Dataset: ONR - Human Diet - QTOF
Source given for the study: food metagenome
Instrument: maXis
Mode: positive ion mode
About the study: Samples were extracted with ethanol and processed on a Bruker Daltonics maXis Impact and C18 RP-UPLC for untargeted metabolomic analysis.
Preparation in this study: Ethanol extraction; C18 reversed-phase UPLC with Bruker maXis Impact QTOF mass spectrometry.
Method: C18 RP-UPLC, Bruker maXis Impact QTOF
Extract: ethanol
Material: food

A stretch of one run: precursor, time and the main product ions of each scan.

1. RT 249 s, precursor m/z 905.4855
228.1342 0.006; 244.0933 0.022; 305.1608 0.006; 358.1361 0.023; 443.2264 0.007; 471.2207 0.024; 585.3203 0.007; 662.3997 0.016; 740.4043 0.009; 758.4152 0.036; 759.4210 0.013; 888.4611 0.014; 889.4585 0.007; 905.4847 1.000

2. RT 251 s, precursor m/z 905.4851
226.1223 0.017; 244.0952 0.030; 245.0933 0.010; 322.1861 0.011; 358.1347 0.031; 443.2284 0.009; 471.2230 0.042; 584.3050 0.010; 585.3289 0.019; 662.3958 0.014; 726.3798 0.020; 727.3796 0.012; 740.4040 0.009; 742.3492 0.013; 748.3535 0.009; 758.4171 0.041; 759.4282 0.013; 768.4484 0.010; 791.4451 0.017; 792.4526 0.021; 888.4634 0.016; 905.4850 1.000

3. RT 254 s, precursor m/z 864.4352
216.1213 0.247; 217.1334 0.127; 234.1340 0.129; 235.1433 0.090; 244.1292 1.000; 245.1311 0.176; 313.1558 0.358; 337.2204 0.086; 341.1481 0.233; 343.1670 0.289; 353.1505 0.137; 361.1785 0.156; 362.1794 0.113; 371.1619 0.318; 379.1881 0.109; 389.1722 0.091; 407.1823 0.111; 475.2213 0.087; 652.3420 0.174; 822.4158 0.124; 837.4149 0.108; 837.9293 0.160

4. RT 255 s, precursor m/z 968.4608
217.1320 0.068; 245.1129 1.000; 246.1156 0.136; 327.1694 0.126; 355.1655 0.132; 392.1812 0.103; 396.1918 0.093; 426.2022 0.253; 427.2050 0.080; 444.2132 0.067; 489.2335 0.737; 490.2374 0.228; 560.2717 0.252; 561.2727 0.076; 670.3235 0.120; 671.3272 0.051; 884.4182 0.070; 914.4276 0.187; 915.4306 0.117; 950.4486 0.079; 951.4510 0.054; 968.4600 0.058

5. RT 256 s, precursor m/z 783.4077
136.0741 0.237; 147.0753 0.166; 217.1333 0.349; 218.1348 0.074; 235.1443 0.210; 236.1478 0.047; 243.1082 0.046; 244.1280 1.000; 245.1292 0.288; 246.1309 0.081; 261.1226 0.058; 263.1382 0.157; 360.1897 0.087; 390.1741 0.044; 502.2737 0.060; 530.2803 0.066; 530.7861 0.050; 652.3392 0.165; 652.8412 0.167; 653.3432 0.056; 783.4102 0.044

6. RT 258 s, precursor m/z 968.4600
217.1316 0.074; 245.1128 1.000; 246.1164 0.139; 327.1700 0.154; 355.1631 0.113; 392.1801 0.080; 396.1895 0.084; 408.1870 0.054; 426.2015 0.246; 444.2130 0.071; 489.2321 0.793; 490.2372 0.186; 560.2699 0.245; 561.2724 0.071; 670.3224 0.109; 671.3222 0.053; 896.4146 0.053; 914.4256 0.186; 915.4280 0.125; 950.4453 0.090; 965.4885 0.058; 968.4537 0.057

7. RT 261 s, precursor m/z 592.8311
136.0748 0.129; 150.0905 0.256; 164.1063 0.157; 180.1021 0.140; 198.1117 0.285; 212.1273 0.654; 216.1223 1.000; 217.1259 0.119; 230.1377 0.193; 233.1279 0.344; 234.1327 0.445; 261.1227 0.317; 263.1744 0.810; 264.1771 0.150; 291.1700 0.152; 293.1855 0.288; 311.1958 0.812; 312.1989 0.136; 329.2065 0.139; 339.1907 0.117; 405.7279 0.182; 516.2910 0.135

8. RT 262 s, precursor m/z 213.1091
77.0376 0.106; 95.0482 0.045; 105.0326 1.000; 106.0362 0.115; 149.0588 0.367; 150.0614 0.053

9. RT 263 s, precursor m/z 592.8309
136.0749 0.124; 150.0905 0.188; 164.1063 0.138; 180.1010 0.112; 198.1121 0.342; 212.1276 0.778; 213.1307 0.108; 216.1225 0.801; 230.1384 0.217; 233.1277 0.331; 234.1327 0.319; 261.1230 0.328; 263.1750 0.512; 293.1859 0.218; 311.1961 1.000; 312.1995 0.194; 329.2067 0.123; 339.1909 0.150; 405.7278 0.161; 499.2652 0.104; 516.2932 0.128; 550.3344 0.101

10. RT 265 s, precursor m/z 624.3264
120.0801 0.231; 169.0968 0.047; 199.1076 0.047; 217.1331 0.087; 219.1488 0.188; 227.1028 0.093; 247.1436 0.089; 477.9888 0.046; 540.0059 0.117; 558.0153 0.043; 622.0286 1.000

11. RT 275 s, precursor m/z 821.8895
120.0788 0.084; 166.0865 0.061; 167.0809 0.049; 203.0532 0.061; 217.1314 0.159; 219.1496 0.089; 226.1552 0.077; 233.0946 0.098; 245.1259 0.118; 259.1288 0.262; 263.1375 1.000; 264.1420 0.130; 311.1083 0.055; 359.1290 0.066; 392.1841 0.075; 503.2519 0.115; 588.3005 0.070; 591.2733 0.053; 633.3382 0.066; 669.2785 0.050; 780.3649 0.050; 819.4329 0.056

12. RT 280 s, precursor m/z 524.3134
86.0960 0.129; 119.0484 0.055; 136.0748 1.000; 137.0778 0.111; 175.1182 0.062; 240.0979 0.081; 249.1593 0.292; 250.1620 0.068; 258.1074 0.131; 271.1784 0.072; 277.1555 0.089; 288.2025 0.089; 371.1921 0.054; 401.2874 0.078; 514.3724 0.073

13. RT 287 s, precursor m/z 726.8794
70.0645 0.110; 233.1282 0.072; 243.1090 0.052; 279.1332 1.000; 280.1354 0.112; 539.2479 0.046; 548.2502 0.050; 637.3264 0.044; 647.3150 0.043; 668.3300 0.045; 702.3116 0.042; 710.8336 0.044

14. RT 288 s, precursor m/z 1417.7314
135.0014 0.115; 279.1707 0.125; 307.1671 0.165; 455.2611 0.253; 475.2240 0.216; 583.3260 1.000; 584.3245 0.280; 603.2857 0.167; 648.3371 0.116; 761.4211 0.185; 859.4891 0.104; 889.4814 0.328; 890.4771 0.177; 1057.5414 0.881; 1058.5491 0.410; 1059.5466 0.281; 1255.6943 0.115; 1334.6967 0.115; 1363.6921 0.360; 1364.6986 0.249; 1399.7358 0.249; 1400.7150 0.153

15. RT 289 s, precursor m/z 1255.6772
342.1815 0.098; 455.2655 0.113; 472.2914 0.053; 475.2228 0.137; 583.3241 0.472; 584.3273 0.152; 603.2805 0.140; 653.4025 0.083; 654.4018 0.042; 682.3940 0.067; 781.4614 0.651; 782.4651 0.299; 783.4671 0.076; 908.4855 0.054; 1057.5393 0.881; 1058.5420 0.515; 1059.5455 0.217; 1060.5416 0.062; 1106.6196 0.095; 1107.6285 0.056; 1255.6759 1.000

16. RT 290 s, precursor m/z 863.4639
147.0749 0.160; 201.1232 0.112; 227.1031 0.077; 244.1293 1.000; 245.1320 0.145; 299.1337 0.063; 300.1935 0.109; 337.2214 0.071; 365.2180 0.095; 463.2535 0.046; 776.4301 0.041

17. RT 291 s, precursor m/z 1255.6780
326.1711 0.049; 342.1801 0.081; 455.2674 0.134; 456.2729 0.056; 475.2257 0.144; 555.3340 0.050; 583.3251 0.637; 584.3300 0.223; 603.2794 0.102; 653.4027 0.122; 682.3896 0.081; 781.4606 0.703; 782.4623 0.353; 783.4644 0.086; 908.4921 0.054; 1057.5394 1.000; 1058.5433 0.533; 1059.5394 0.267; 1060.5348 0.072; 1106.6248 0.107; 1107.6184 0.065; 1255.6744 0.924

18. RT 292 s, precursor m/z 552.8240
86.0960 0.321; 129.0657 0.054; 136.0750 0.850; 137.0783 0.080; 175.1185 0.070; 193.0966 1.000; 194.0999 0.128; 214.1558 0.073; 215.1390 0.138; 221.0914 0.316; 240.0976 0.095; 243.1341 0.104; 253.1661 0.086; 258.1081 0.166; 271.1773 0.142; 288.2023 0.240; 334.1750 0.068; 353.1827 0.060; 371.1922 0.156; 401.2866 0.184; 514.3712 0.171; 529.3464 0.089

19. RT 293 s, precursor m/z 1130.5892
226.1180 0.447; 227.1018 0.126; 326.1706 0.119; 326.2072 0.094; 396.2242 0.095; 415.2330 0.082; 470.2388 0.193; 471.2360 0.120; 491.2516 0.386; 492.2519 0.140; 570.2905 0.103; 640.3464 0.301; 641.3436 0.135; 735.3739 0.717; 736.3754 0.287; 737.3730 0.118; 960.4885 0.381; 961.4896 0.254; 962.4836 0.087; 965.5103 0.105; 1127.6270 0.072; 1130.5916 1.000

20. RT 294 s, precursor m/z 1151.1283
201.1248 0.065; 229.1554 0.228; 300.1902 0.045; 326.2074 1.000; 327.2120 0.173; 778.4453 0.069; 988.0231 0.058; 1151.1212 0.059

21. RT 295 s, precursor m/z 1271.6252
326.1723 0.243; 327.1705 0.099; 355.1645 0.111; 426.2036 0.197; 471.2239 0.130; 473.2368 0.100; 548.2741 0.613; 549.2743 0.184; 570.2896 0.275; 641.3244 0.105; 670.3234 0.215; 671.3236 0.096; 717.3677 0.123; 792.3922 1.000; 793.3949 0.416; 863.4284 0.205; 995.4802 0.106; 1217.5880 0.260; 1218.5853 0.214; 1253.6010 0.207; 1254.6071 0.132; 1271.6268 0.188

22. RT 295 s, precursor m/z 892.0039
136.0753 0.784; 169.1331 0.299; 181.0966 0.395; 183.1484 0.366; 197.1278 0.194; 211.1448 0.172; 258.1114 0.119; 275.1005 0.236; 292.1302 1.000; 293.1318 0.161; 310.2140 0.197; 326.1695 0.137; 342.2397 0.441; 343.2436 0.110; 367.2382 0.108; 421.1699 0.547; 681.4193 0.295; 681.9219 0.240; 682.4194 0.153; 730.3742 0.251; 731.3808 0.109; 892.0028 0.574

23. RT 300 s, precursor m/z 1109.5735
217.1352 0.147; 227.1044 0.269; 245.1281 0.144; 247.1462 0.100; 316.1679 0.112; 326.1731 0.456; 471.2264 0.207; 473.2403 0.151; 548.2748 1.000; 549.2782 0.338; 562.3020 0.121; 570.2957 0.283; 717.3659 0.101; 792.3963 0.801; 793.4006 0.372; 794.4012 0.114; 863.4338 0.262; 864.4409 0.126; 887.4695 0.227; 888.4722 0.124; 1034.5449 0.100; 1109.5729 0.727

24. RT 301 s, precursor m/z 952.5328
136.0741 0.019; 181.0966 0.014; 215.1369 0.014; 275.1053 0.016; 292.1304 0.038; 326.2102 0.012; 421.1763 0.011; 437.2054 0.011; 717.8812 0.012; 741.9532 0.019; 742.4464 0.030; 822.9449 0.018; 893.9842 0.018; 902.4944 0.025; 902.9969 0.033; 903.4970 0.022; 910.9283 0.022; 913.4456 0.013; 932.4506 0.014; 935.9536 0.012; 950.0263 0.013; 952.5325 1.000

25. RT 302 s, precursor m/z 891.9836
197.1279 0.276; 199.1074 0.275; 227.1028 0.843; 230.1146 0.536; 296.1977 0.560; 298.1773 0.239; 326.1716 0.587; 331.1620 0.429; 342.1822 0.235; 395.2672 0.320; 430.2303 0.225; 455.2686 0.322; 475.2242 0.910; 476.2281 0.217; 496.3143 0.195; 583.3268 1.000; 584.3304 0.306; 626.3519 0.410; 707.4121 0.486; 708.4094 0.332; 725.4225 0.904; 726.4245 0.385

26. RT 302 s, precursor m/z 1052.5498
217.1339 0.107; 227.1030 0.251; 245.1289 0.119; 316.1666 0.083; 318.1821 0.089; 326.1722 0.320; 415.2354 0.077; 471.2257 0.159; 491.2520 0.999; 492.2550 0.273; 534.3092 0.090; 562.3044 0.181; 570.2943 0.200; 735.3739 1.000; 736.3772 0.442; 737.3796 0.112; 788.4010 0.094; 806.4114 0.270; 807.4150 0.133; 887.4694 0.202; 888.4729 0.112; 1052.5497 0.924

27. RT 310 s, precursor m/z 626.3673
541.0076 0.110; 559.0199 0.042; 622.0250 0.050; 623.0310 1.000; 624.0345 0.339

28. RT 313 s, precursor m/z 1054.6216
136.0744 0.536; 181.0954 0.268; 183.1492 0.238; 199.1799 0.448; 211.1450 0.306; 227.1746 0.616; 231.1701 0.251; 258.1071 0.305; 292.1300 0.856; 326.1701 0.272; 390.2378 0.254; 405.2130 0.275; 421.1741 0.415; 441.3122 0.442; 491.2504 0.323; 518.2948 0.272; 534.2518 0.292; 647.3417 0.643; 648.3467 0.241; 735.3732 0.376; 1052.5409 0.294; 1054.6245 1.000

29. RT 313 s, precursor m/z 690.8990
86.0955 0.161; 110.0704 0.050; 129.1008 0.087; 136.0749 1.000; 137.0775 0.073; 193.0971 0.070; 221.0916 0.043; 226.1524 0.042; 249.1592 0.641; 250.1637 0.093; 258.1069 0.057; 277.1549 0.145; 279.1366 0.042; 284.1382 0.043; 288.2037 0.099; 334.1760 0.289; 371.1903 0.067; 401.2858 0.067; 405.7383 0.078; 469.2500 0.057; 514.3722 0.044; 642.4283 0.072

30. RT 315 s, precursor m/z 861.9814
136.0754 0.017; 169.1331 0.066; 183.1483 0.016; 197.1290 0.025; 211.1440 0.033; 231.1710 0.039; 338.1385 0.024; 394.2304 0.014; 409.2070 0.037; 437.2010 0.054; 438.2105 0.015; 473.2783 0.056; 550.2790 0.027; 741.9370 0.045; 742.4496 0.019; 747.3976 0.013; 803.9641 0.014; 810.4786 0.015; 812.4437 0.034; 812.9465 0.048; 813.4429 0.022; 861.9827 1.000

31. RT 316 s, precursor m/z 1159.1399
199.1049 0.161; 227.1030 0.501; 298.1778 0.136; 326.1705 0.351; 327.1729 0.156; 342.1818 0.128; 409.2426 0.139; 455.2664 0.156; 475.2235 1.000; 476.2240 0.263; 477.2216 0.109; 583.3220 0.667; 584.3231 0.158; 603.2801 0.140; 638.3539 0.229; 865.4783 0.125; 866.4826 0.115; 908.4800 0.137; 1032.6108 0.182; 1057.5405 0.872; 1058.5413 0.436; 1059.5597 0.165

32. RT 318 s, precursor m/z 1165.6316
227.1018 0.393; 245.1281 0.149; 261.1577 0.227; 326.1707 0.388; 360.2279 0.239; 431.2666 0.199; 432.2687 0.109; 471.2218 0.182; 475.2222 0.369; 491.2504 0.904; 492.2540 0.194; 528.3233 0.109; 533.3125 0.110; 570.2889 0.254; 583.3287 0.183; 675.3849 0.280; 735.3701 1.000; 736.3740 0.424; 737.3791 0.114; 806.4086 0.244; 1000.5613 0.114; 1165.6326 0.655

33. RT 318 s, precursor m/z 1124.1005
190.1226 0.568; 197.1269 0.252; 199.1057 0.211; 227.1005 0.709; 317.1863 0.217; 326.1689 0.609; 342.1837 0.219; 388.2259 0.818; 455.2640 0.237; 471.2212 0.210; 475.2274 0.636; 491.2495 0.801; 492.2551 0.279; 570.2971 0.354; 583.3248 0.546; 584.3244 0.262; 638.3489 0.213; 735.3675 1.000; 736.3738 0.590; 806.4028 0.317; 807.4096 0.222; 1057.5300 0.299

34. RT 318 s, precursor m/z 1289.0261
199.1063 0.118; 227.1023 0.493; 249.1287 0.107; 298.1751 0.142; 308.1995 0.093; 326.1709 0.456; 342.1779 0.112; 455.2672 0.150; 457.2117 0.091; 475.2220 1.000; 476.2259 0.223; 477.2137 0.114; 555.3376 0.079; 583.3213 0.669; 584.3244 0.291; 603.2762 0.086; 638.3521 0.148; 735.3729 0.094; 887.9704 0.104; 1032.6013 0.129; 1057.5392 0.229; 1058.5415 0.098

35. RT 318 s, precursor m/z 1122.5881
190.1213 0.218; 197.1277 0.180; 227.1031 0.349; 289.1910 0.141; 317.1890 0.164; 326.1735 0.341; 388.2266 0.341; 455.2674 0.140; 471.2225 0.140; 475.2219 0.321; 491.2505 0.619; 492.2451 0.187; 570.2933 0.267; 571.2895 0.133; 583.3273 0.207; 632.3471 0.267; 633.3443 0.137; 735.3727 1.000; 736.3730 0.461; 806.4041 0.360; 1057.5438 0.138; 1122.5878 0.286

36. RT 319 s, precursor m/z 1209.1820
339.1691 0.346; 341.1878 0.612; 351.1687 0.529; 369.1814 0.783; 387.1945 0.328; 441.3073 0.805; 452.2545 0.462; 464.2561 0.306; 482.2647 1.000; 483.2654 0.321; 645.3308 0.344; 872.4201 0.372; 902.4330 0.714; 903.4367 0.448; 1151.7046 0.517; 1152.6979 0.373; 1181.6622 0.537; 1182.1702 0.657; 1182.6644 0.603; 1199.6737 0.321; 1200.1799 0.396; 1200.6748 0.318

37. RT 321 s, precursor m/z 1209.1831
339.1714 0.384; 341.1867 0.470; 351.1687 0.446; 369.1816 0.985; 405.2084 0.333; 441.3067 1.000; 452.2570 0.532; 464.2551 0.245; 482.2686 0.755; 500.2777 0.385; 645.3289 0.327; 773.3893 0.349; 884.4259 0.267; 902.4255 0.486; 903.4321 0.329; 1151.6964 0.520; 1181.6642 0.427; 1182.1653 0.646; 1182.6747 0.445; 1183.1720 0.327; 1200.1641 0.265; 1200.6743 0.317

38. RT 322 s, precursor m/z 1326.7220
199.1057 0.111; 227.1022 0.315; 249.1254 0.089; 326.1714 0.414; 340.1605 0.066; 342.1839 0.132; 455.2638 0.139; 472.2911 0.068; 475.2218 1.000; 476.2240 0.281; 477.2172 0.093; 583.3248 0.515; 584.3275 0.203; 603.2848 0.094; 638.3538 0.083; 944.5110 0.100; 945.5231 0.067; 1032.6073 0.089; 1033.6183 0.077; 1057.5363 0.343; 1058.5449 0.154; 1059.5447 0.084

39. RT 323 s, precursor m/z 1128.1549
211.1432 0.133; 231.1704 0.107; 233.1651 0.225; 258.1084 0.117; 261.1599 0.656; 262.1610 0.123; 292.1295 0.181; 374.2440 0.522; 375.2484 0.115; 405.2131 0.158; 421.1710 0.176; 441.3066 0.358; 442.3102 0.118; 509.3128 0.109; 534.2521 0.105; 537.3088 0.158; 665.3648 0.189; 794.4093 0.442; 795.4096 0.225; 1069.1116 0.103; 1094.6720 0.147; 1128.1543 1.000

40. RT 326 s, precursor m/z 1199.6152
217.1336 0.203; 227.1031 0.310; 245.1282 0.213; 247.1446 0.170; 326.1704 0.761; 327.1759 0.132; 471.2245 0.283; 473.2395 0.308; 562.3032 0.165; 570.2919 0.333; 638.3188 1.000; 639.3219 0.386; 717.3577 0.158; 788.3962 0.143; 882.4373 0.870; 883.4436 0.466; 884.4460 0.145; 887.4701 0.256; 888.4667 0.173; 953.4800 0.267; 954.4817 0.174; 1199.6144 0.991

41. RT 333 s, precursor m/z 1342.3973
199.1078 0.091; 227.1021 0.401; 300.1901 0.140; 326.1705 0.299; 340.1609 0.128; 342.1799 0.086; 455.2656 0.134; 463.2540 0.094; 475.2226 1.000; 476.2253 0.230; 583.3256 0.604; 584.3263 0.225; 638.3513 0.219; 707.3742 0.124; 908.4894 0.096; 933.5436 0.089; 968.0151 0.082; 1032.6074 0.284; 1033.6108 0.120; 1057.5396 0.474; 1058.5392 0.245; 1059.5435 0.093

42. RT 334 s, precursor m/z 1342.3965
199.1090 0.160; 227.1023 0.316; 296.1984 0.099; 300.1917 0.168; 308.1941 0.116; 326.1712 0.400; 340.1585 0.148; 342.1833 0.094; 409.2455 0.083; 455.2646 0.135; 475.2213 1.000; 476.2275 0.227; 583.3229 0.718; 584.3267 0.226; 609.3370 0.086; 638.3509 0.194; 1032.6134 0.211; 1033.6125 0.170; 1057.5430 0.418; 1058.5472 0.264; 1059.5404 0.099; 1071.5883 0.086

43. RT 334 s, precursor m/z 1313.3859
227.1013 0.307; 249.1283 0.122; 326.1721 0.450; 340.1603 0.144; 409.2450 0.169; 455.2700 0.177; 472.2923 0.132; 475.2235 1.000; 476.2194 0.265; 477.2253 0.117; 583.3238 0.723; 584.3212 0.245; 603.2809 0.124; 620.3419 0.200; 638.3562 0.277; 639.3537 0.118; 864.4583 0.146; 924.5175 0.151; 1032.6030 0.268; 1033.6152 0.199; 1057.5332 0.400; 1058.5432 0.397

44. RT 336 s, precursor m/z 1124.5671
199.1068 0.064; 217.1329 0.115; 227.1026 0.301; 245.1276 0.129; 319.1659 0.302; 320.1664 0.061; 326.1721 0.338; 390.2018 0.353; 391.2030 0.080; 471.2242 0.219; 473.2363 0.065; 487.2581 0.142; 491.2515 1.000; 492.2528 0.276; 570.2926 0.264; 571.2916 0.091; 634.3224 0.088; 735.3730 0.849; 736.3751 0.384; 737.3762 0.097; 806.4085 0.152; 807.4138 0.077

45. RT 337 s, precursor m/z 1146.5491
736.3733 0.024; 999.4786 0.029; 1146.5486 1.000

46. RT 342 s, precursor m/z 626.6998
110.0701 0.043; 125.9897 0.041; 129.1018 0.098; 136.0748 0.080; 261.1192 0.050; 477.9935 0.067; 478.9912 0.046; 540.0010 0.063; 541.0092 0.150; 542.0095 0.111; 549.6473 0.044; 559.0178 0.071; 622.0219 0.053; 623.0318 0.885; 624.0338 1.000; 625.0272 0.064

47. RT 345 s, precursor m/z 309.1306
84.9582 0.054; 148.0860 0.031; 183.0700 0.066; 201.0823 0.103; 219.0904 0.075; 237.1011 0.061; 309.1296 1.000

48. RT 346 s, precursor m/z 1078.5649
217.1319 0.106; 227.1033 0.288; 245.1681 0.117; 273.1594 0.185; 316.1640 0.104; 326.1713 0.411; 344.1980 0.374; 441.2489 0.096; 471.2250 0.237; 491.2509 0.786; 492.2533 0.204; 542.2604 0.093; 560.3137 0.095; 570.2919 0.245; 588.3228 0.305; 735.3707 1.000; 736.3723 0.398; 806.4094 0.178; 814.4138 0.116; 913.4821 0.139; 914.4943 0.088; 1078.5609 0.250

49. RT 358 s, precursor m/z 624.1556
477.9897 0.040; 540.0068 0.107; 622.0290 1.000

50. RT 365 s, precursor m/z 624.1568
540.0061 0.104; 622.0289 1.000

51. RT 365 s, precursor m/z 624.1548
477.9903 0.041; 540.0063 0.103; 622.0291 1.000

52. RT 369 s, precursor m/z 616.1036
125.9934 0.154; 289.9419 0.136; 351.9572 0.154; 393.9713 0.395; 413.9661 0.239; 415.9729 0.293; 444.8613 0.134; 455.9904 0.261; 475.9946 0.249; 477.9868 0.553; 540.0032 1.000; 549.6390 0.141; 549.9743 0.134; 558.0195 0.334

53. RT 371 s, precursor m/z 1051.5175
135.0016 0.064; 199.1070 0.100; 217.1367 0.111; 227.1006 0.523; 228.1090 0.054; 245.1282 0.119; 265.1538 0.103; 326.1727 0.410; 414.2018 0.299; 415.2083 0.071; 471.2204 0.188; 473.2391 0.062; 491.2490 1.000; 492.2549 0.273; 542.2972 0.056; 570.2913 0.219; 571.2931 0.054; 735.3705 0.432; 736.3787 0.222; 737.3740 0.056; 787.3709 0.058; 886.4277 0.096

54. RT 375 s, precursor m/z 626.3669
541.0093 0.110; 622.0314 0.042; 623.0319 1.000; 624.0331 0.287

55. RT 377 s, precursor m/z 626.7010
125.9910 0.045; 129.1013 0.083; 136.0735 0.060; 235.1417 0.049; 284.1382 0.053; 456.9940 0.052; 476.9915 0.048; 477.9885 0.077; 478.9918 0.060; 540.0090 0.047; 541.0064 0.207; 542.0106 0.089; 559.0148 0.071; 622.0282 0.051; 623.0331 0.860; 624.0347 1.000; 625.0399 0.112

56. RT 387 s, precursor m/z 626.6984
86.0996 0.040; 394.9737 0.072; 477.9922 0.055; 540.0068 0.058; 541.0067 0.132; 542.0073 0.053; 622.0290 0.067; 623.0325 1.000; 624.0336 0.936; 625.0378 0.151

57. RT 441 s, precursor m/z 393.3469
307.3112 0.198; 308.3159 0.057; 319.1951 0.061; 335.1668 0.051; 337.2022 0.058; 379.3117 0.041; 393.3494 1.000

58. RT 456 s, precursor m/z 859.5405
283.0254 0.041; 859.5380 1.000

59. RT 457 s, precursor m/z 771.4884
135.0009 0.031; 184.0735 0.117; 195.0027 0.059; 322.2740 0.019; 465.3596 0.022; 771.4867 1.000

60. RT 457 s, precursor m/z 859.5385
133.0862 0.025; 603.5323 0.024; 859.5416 1.000

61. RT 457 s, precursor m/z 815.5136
184.0733 0.095; 672.6042 0.018; 815.5144 1.000

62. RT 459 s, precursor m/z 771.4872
89.0593 0.009; 184.0728 0.034; 195.0011 0.050; 322.2743 0.019; 323.2732 0.010; 577.5287 0.008; 771.4859 1.000

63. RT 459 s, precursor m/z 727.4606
727.4605 1.000
